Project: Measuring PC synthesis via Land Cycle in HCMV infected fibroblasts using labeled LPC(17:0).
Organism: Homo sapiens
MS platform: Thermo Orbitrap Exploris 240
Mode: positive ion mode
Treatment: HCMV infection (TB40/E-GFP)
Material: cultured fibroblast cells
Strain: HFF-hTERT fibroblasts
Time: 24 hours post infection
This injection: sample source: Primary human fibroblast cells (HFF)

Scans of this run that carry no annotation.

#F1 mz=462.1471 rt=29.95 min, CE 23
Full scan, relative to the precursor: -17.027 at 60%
202.078 / 100, 111.084 / 21, 137.061 / 19, 124.069 / 17

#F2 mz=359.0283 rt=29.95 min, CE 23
202.078 / 100, 226.831 / 27, 62.091 / 21, 182.209 / 21

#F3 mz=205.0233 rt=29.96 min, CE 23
205.023 / 100, 202.078 / 44, 88.978 / 18, 66.058 / 7, 133.985 / 7

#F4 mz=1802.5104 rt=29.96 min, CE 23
202.078 / 100, 412.958 / 28, 478.261 / 25, 480.522 / 24, 357.369 / 24, 156.167 / 23, 452.293 / 22, 292.816 / 21, 187.868 / 21

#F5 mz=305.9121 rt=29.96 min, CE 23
202.078 / 100, 239.015 / 28, 82.114 / 28, 103.312 / 27, 156.506 / 26, 99.600 / 25, 82.748 / 25, 51.579 / 25, 98.793 / 24, 134.203 / 24

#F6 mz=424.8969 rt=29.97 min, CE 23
202.078 / 100, 145.018 / 19, 224.165 / 18, 176.141 / 16, 154.893 / 15, 111.134 / 15, 58.905 / 14, 108.952 / 14, 66.999 / 14, 64.000 / 14

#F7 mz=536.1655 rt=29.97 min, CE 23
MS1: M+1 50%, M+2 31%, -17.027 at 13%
202.078 / 100, 299.061 / 86, 281.051 / 49, 415.037 / 39, 503.106 / 22, 203.083 / 21, 396.185 / 18, 373.660 / 18, 63.029 / 17, 111.150 / 17, 187.991 / 17, 333.104 / 16, 373.281 / 16, 199.049 / 14

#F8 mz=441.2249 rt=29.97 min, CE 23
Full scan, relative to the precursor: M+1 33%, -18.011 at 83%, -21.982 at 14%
441.224 / 100, 202.077 / 18, 120.002 / 4, 429.680 / 4, 225.985 / 4, 56.050 / 4, 132.927 / 4, 192.096 / 4, 212.941 / 3, 74.032 / 3

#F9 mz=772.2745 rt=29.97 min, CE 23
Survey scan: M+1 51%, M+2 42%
202.078 / 100, 339.014 / 21, 380.098 / 21, 386.696 / 20, 283.343 / 18

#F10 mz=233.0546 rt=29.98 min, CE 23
233.055 / 100, 202.078 / 91, 88.978 / 15, 71.981 / 14

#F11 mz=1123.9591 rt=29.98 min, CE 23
202.078 / 100, 150.033 / 26, 487.731 / 23, 217.896 / 23

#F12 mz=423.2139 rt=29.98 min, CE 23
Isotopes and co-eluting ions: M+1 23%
423.214 / 100, 202.078 / 33, 203.083 / 7, 93.965 / 7, 119.081 / 7

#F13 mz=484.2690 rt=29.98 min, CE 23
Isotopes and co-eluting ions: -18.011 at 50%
202.078 / 100, 484.274 / 52, 270.840 / 18, 321.204 / 17, 408.063 / 15, 56.911 / 14, 138.080 / 14

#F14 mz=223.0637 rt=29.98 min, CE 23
223.064 / 100, 202.078 / 47

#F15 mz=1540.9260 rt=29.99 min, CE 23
202.077 / 100, 731.675 / 25, 514.779 / 25, 266.227 / 23, 993.814 / 22, 595.255 / 22

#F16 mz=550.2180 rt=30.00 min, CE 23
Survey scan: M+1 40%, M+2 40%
202.078 / 100, 285.234 / 19, 163.891 / 19, 123.873 / 19

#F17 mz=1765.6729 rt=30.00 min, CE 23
202.078 / 100, 942.031 / 24, 692.150 / 23, 434.541 / 22, 229.517 / 20

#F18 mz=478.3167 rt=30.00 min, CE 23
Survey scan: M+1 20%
202.077 / 100, 136.980 / 22, 322.866 / 20, 51.938 / 18, 100.951 / 18, 151.893 / 16, 153.896 / 16, 104.070 / 16, 129.004 / 16

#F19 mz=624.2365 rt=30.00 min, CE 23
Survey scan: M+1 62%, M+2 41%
202.078 / 100, 239.096 / 36, 221.084 / 26, 295.104 / 26, 545.884 / 24, 317.798 / 23, 380.994 / 21, 87.045 / 21, 160.151 / 21
